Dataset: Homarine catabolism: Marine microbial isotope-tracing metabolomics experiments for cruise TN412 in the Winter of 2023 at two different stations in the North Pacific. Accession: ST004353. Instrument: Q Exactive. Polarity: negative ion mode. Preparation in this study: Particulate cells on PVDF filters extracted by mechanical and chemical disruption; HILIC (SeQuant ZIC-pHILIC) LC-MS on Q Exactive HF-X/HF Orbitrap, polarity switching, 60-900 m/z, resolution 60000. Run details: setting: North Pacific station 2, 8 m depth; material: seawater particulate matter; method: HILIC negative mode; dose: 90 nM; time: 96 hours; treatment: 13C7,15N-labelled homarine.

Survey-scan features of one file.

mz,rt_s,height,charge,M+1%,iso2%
626.128,1486,2.6e5,-,-,-
213.073,1486,2.4e5,-,-,-
243.919,1486,2.4e5,-,-,-
767.748,1487,5.5e5,-,-,-
183.983,1487,5.1e5,-,-,-
527.330,1487,5.0e5,2,96,-
126.030,1487,3.8e5,-,-,-
84.027,1487,3.4e5,-,-,-
128.034,1487,2.3e5,-,-,-
845.225,1488,4.8e5,-,-,-
817.398,1488,3.7e5,-,-,-
93.033,1488,3.3e5,-,-,-
761.754,1488,3.3e5,-,-,-
129.030,1488,3.1e5,-,-,-
745.434,1488,2.6e5,-,-,-
79.029,1488,2.1e5,-,-,-
769.771,1488,5.3e5,-,-,-
864.718,1488,4.3e5,-,-,-
454.853,1488,4.3e5,-,-,-
417.895,1488,3.9e5,-,-,-
115.050,1488,1.5e5,-,-,-
480.854,1489,4.8e5,-,-,-
727.782,1489,3.7e5,-,-,-
549.319,1489,3.1e5,-,-,-
128.980,1489,2.4e5,-,-,-
752.765,1490,3.9e5,-,-,-
375.376,1490,2.9e5,-,-,-
816.080,1490,2.7e5,-,-,-
92.032,1490,2.4e5,-,-,-
822.753,1491,5.3e5,-,-,-
789.739,1491,5.1e5,-,-,-
708.270,1491,4.0e5,-,-,-
719.430,1492,4.6e5,-,-,-
747.790,1492,4.6e5,-,-,-
761.253,1492,2.7e5,-,-,-
269.928,1493,5.5e5,-,-,-
782.075,1493,3.7e5,-,-,-
739.430,1493,3.5e5,-,-,-
773.432,1493,3.1e5,-,-,-
629.785,1493,2.6e5,-,-,-
120.019,1494,5.1e5,-,-,-
84.008,1494,4.9e5,-,-,-
123.055,1494,4.4e5,-,-,-
61.001,1494,4.0e5,-,-,-
116.024,1494,4.0e5,-,-,-
97.003,1494,3.7e5,-,-,-
496.835,1494,2.9e5,-,-,-
121.029,1494,2.5e5,-,-,-
139.050,1495,5.3e5,-,-,-
94.029,1495,4.5e5,-,-,-
121.051,1495,4.4e5,-,-,-
100.003,1495,3.6e5,-,-,-
112.039,1495,3.2e5,-,-,-
89.013,1495,3.2e5,-,-,-
100.039,1495,2.9e5,-,-,-
112.003,1495,2.6e5,-,-,-
84.019,1495,2.5e5,-,-,-
87.019,1495,2.3e5,-,-,-
177.077,1495,2.3e5,-,-,-
126.019,1495,2.2e5,-,-,-
85.040,1495,2.2e5,-,-,-
128.034,1495,1.9e5,-,-,-
101.060,1495,1.8e5,-,-,-
124.014,1495,1.8e5,-,-,-
143.107,1495,1.6e5,-,-,-
609.788,1496,3.5e5,-,-,-
98.035,1497,4.1e5,-,-,-
90.970,1497,3.0e5,-,-,-
87.008,1497,2.4e5,-,-,-
158.007,1497,2.4e5,-,-,-
434.844,1497,2.3e5,-,-,-
147.067,1497,1.7e5,-,-,-
73.028,1497,1.6e5,-,-,-
